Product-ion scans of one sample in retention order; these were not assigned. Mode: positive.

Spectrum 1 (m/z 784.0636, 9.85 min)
(117.091 | 999)
(175.131 | 741)
(215.146 | 595)
(505.337 | 551)
(233.176 | 497)
(389.247 | 453)
(331.207 | 429)
(679.469 | 419)
(447.288 | 414)
(506.328 | 370)

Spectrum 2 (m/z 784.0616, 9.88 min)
(117.091 | 999)
(447.299 | 902)
(563.378 | 829)
(175.135 | 823)
(215.141 | 520)
(505.337 | 497)
(621.424 | 490)
(679.460 | 484)
(781.536 | 484)

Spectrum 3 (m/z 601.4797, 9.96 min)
(601.480 | 999)
(598.404 | 59)
(599.416 | 41)
(352.833 | 30)
(444.779 | 28)

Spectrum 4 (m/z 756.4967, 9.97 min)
(756.495 | 999)
(87.045 | 183)
(203.128 | 67)
(623.474 | 51)
(733.495 | 44)
(200.114 | 29)
(117.093 | 26)
(754.035 | 23)

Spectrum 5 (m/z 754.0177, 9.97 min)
(87.045 | 999)
(203.128 | 682)
(261.170 | 398)
(751.494 | 225)
(623.474 | 181)
(399.234 | 169)
(752.510 | 160)
(733.476 | 158)

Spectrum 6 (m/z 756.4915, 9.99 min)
(756.495 | 999)
(87.044 | 135)
(203.127 | 52)
(341.194 | 33)
(754.010 | 31)
(623.456 | 27)
(754.513 | 26)
(145.087 | 21)
(624.474 | 20)
(417.236 | 20)

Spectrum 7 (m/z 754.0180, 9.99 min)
(87.044 | 999)
(203.127 | 498)
(200.119 | 287)
(733.496 | 257)
(117.091 | 226)
(175.131 | 213)
(261.170 | 200)
(341.194 | 185)
(707.464 | 170)
(233.175 | 148)
(591.368 | 148)

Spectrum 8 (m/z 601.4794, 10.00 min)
(601.482 | 999)
(599.415 | 91)
(598.403 | 72)
(90.976 | 59)
(158.966 | 53)

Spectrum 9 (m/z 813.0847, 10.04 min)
(563.376 | 999)
(505.331 | 987)
(175.133 | 950)
(117.092 | 810)
(186.125 | 755)
(233.176 | 755)
(215.145 | 719)
(157.124 | 621)
(737.506 | 615)
(99.080 | 585)
(679.458 | 560)
(176.138 | 530)
(371.242 | 518)
(157.105 | 481)

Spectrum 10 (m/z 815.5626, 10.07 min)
(815.563 | 999)
(175.133 | 47)
(505.346 | 44)
(87.045 | 43)
(679.462 | 40)
(389.258 | 38)
(206.141 | 34)
(115.074 | 30)
(621.423 | 28)
(563.375 | 27)
(157.104 | 26)

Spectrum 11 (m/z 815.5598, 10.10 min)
(815.564 | 999)
(389.255 | 51)
(447.294 | 51)
(117.091 | 48)
(186.128 | 44)
(157.104 | 44)
(175.134 | 43)
(505.337 | 40)
(621.416 | 36)
(795.550 | 32)
(273.190 | 30)
(99.080 | 27)
(737.491 | 27)

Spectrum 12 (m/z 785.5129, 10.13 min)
(785.517 | 999)
(87.044 | 122)
(203.126 | 62)
(783.530 | 39)
(783.034 | 39)
(288.979 | 29)
(200.125 | 26)
(765.484 | 23)
(88.048 | 22)
(417.241 | 22)
(762.503 | 22)
(319.213 | 21)
(229.142 | 20)

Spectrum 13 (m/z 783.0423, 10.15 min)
(87.045 | 999)
(203.129 | 415)
(117.091 | 183)
(200.122 | 158)
(261.169 | 133)
(783.040 | 115)
(649.418 | 108)
(779.524 | 108)
(341.197 | 101)
(533.323 | 100)

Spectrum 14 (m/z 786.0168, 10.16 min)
(786.019 | 999)
(87.044 | 158)
(203.127 | 42)
(783.536 | 30)
(200.123 | 29)
(762.501 | 27)
(763.029 | 19)
(783.039 | 18)

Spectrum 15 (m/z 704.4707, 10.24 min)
(704.473 | 999)
(157.122 | 82)
(226.953 | 67)
(701.443 | 64)
(81.034 | 51)

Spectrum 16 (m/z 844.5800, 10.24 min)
(844.585 | 999)
(117.091 | 152)
(186.125 | 73)
(505.339 | 66)
(99.082 | 51)
(737.508 | 50)
(621.417 | 50)
(389.252 | 49)
(679.467 | 46)
(447.292 | 41)
(842.585 | 37)
(175.134 | 36)
(563.369 | 36)
(233.180 | 35)

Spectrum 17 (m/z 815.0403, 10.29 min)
(815.038 | 999)
(87.045 | 154)
(203.129 | 89)
(200.123 | 71)
(81.031 | 49)
(145.085 | 35)
(791.523 | 33)

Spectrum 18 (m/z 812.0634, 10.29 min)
(87.045 | 999)
(203.129 | 322)
(309.282 | 216)
(200.124 | 215)
(261.172 | 190)
(791.553 | 127)
(88.049 | 123)
(175.135 | 123)
(258.162 | 118)
(792.045 | 118)
(145.085 | 103)

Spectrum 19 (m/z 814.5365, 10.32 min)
(814.539 | 999)
(87.044 | 140)
(203.130 | 70)
(261.175 | 46)
(200.122 | 45)
(812.561 | 36)
(341.197 | 29)
(417.250 | 29)
(515.317 | 27)
(229.144 | 23)
(319.213 | 21)
(157.120 | 21)
(792.034 | 20)
(145.087 | 20)

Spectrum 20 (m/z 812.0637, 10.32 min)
(87.043 | 999)
(203.129 | 303)
(117.091 | 279)
(258.165 | 228)
(200.121 | 202)
(261.170 | 200)
(792.539 | 148)
(157.122 | 134)
(810.221 | 124)

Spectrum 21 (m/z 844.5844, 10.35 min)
(844.581 | 999)
(815.038 | 85)
(841.902 | 66)
(505.328 | 65)
(117.091 | 64)
(215.144 | 62)
(563.380 | 54)
(175.137 | 53)
(371.255 | 49)

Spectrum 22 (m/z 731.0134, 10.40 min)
(727.966 | 999)
(728.480 | 944)
(157.124 | 830)
(727.469 | 753)
(729.479 | 490)
(117.091 | 412)
(728.966 | 399)
(710.494 | 308)
(444.781 | 253)

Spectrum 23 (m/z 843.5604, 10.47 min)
(843.560 | 999)
(87.045 | 192)
(203.130 | 142)
(841.576 | 79)
(841.079 | 69)
(417.239 | 39)
(261.171 | 35)
(200.122 | 31)
(841.906 | 30)

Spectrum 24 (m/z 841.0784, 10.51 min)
(87.045 | 999)
(203.130 | 468)
(200.123 | 305)
(261.170 | 180)
(841.077 | 159)
(341.194 | 139)
(175.135 | 128)
(417.243 | 117)
(233.173 | 114)
(226.955 | 113)
(258.163 | 109)
(99.077 | 107)

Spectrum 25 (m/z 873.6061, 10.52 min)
(873.603 | 999)
(157.105 | 68)
(505.334 | 64)
(795.544 | 61)
(447.295 | 60)
(117.093 | 53)
(679.457 | 50)
(175.135 | 48)
(621.417 | 45)
(157.125 | 40)
(563.380 | 39)
(177.117 | 37)
(564.379 | 36)

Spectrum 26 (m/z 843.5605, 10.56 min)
(843.562 | 999)
(87.044 | 154)
(203.129 | 47)
(226.957 | 45)

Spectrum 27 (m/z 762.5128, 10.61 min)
(762.514 | 999)
(157.123 | 132)
(216.922 | 73)
(226.950 | 71)
(429.285 | 53)

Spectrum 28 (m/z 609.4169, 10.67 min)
(609.415 | 999)
(438.289 | 57)
(362.832 | 56)
(467.313 | 47)

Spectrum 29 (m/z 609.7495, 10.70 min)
(609.747 | 999)
(447.290 | 69)
(121.101 | 63)
(438.285 | 59)
(505.331 | 57)
(226.953 | 55)
(281.248 | 49)
(264.241 | 46)
(263.235 | 45)
(389.254 | 41)
(429.294 | 36)
(467.307 | 33)
(371.254 | 31)

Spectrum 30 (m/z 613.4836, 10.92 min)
(613.481 | 999)
(611.384 | 257)
(610.083 | 112)
(611.892 | 103)
(610.750 | 54)
(175.035 | 53)
(226.951 | 51)
(452.803 | 43)
(611.474 | 38)

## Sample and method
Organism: Mus musculus
MS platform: maXis
Study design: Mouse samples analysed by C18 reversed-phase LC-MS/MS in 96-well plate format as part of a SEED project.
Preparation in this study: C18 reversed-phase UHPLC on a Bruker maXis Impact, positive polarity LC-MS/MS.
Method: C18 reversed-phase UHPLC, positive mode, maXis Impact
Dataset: SEED - select analysis files
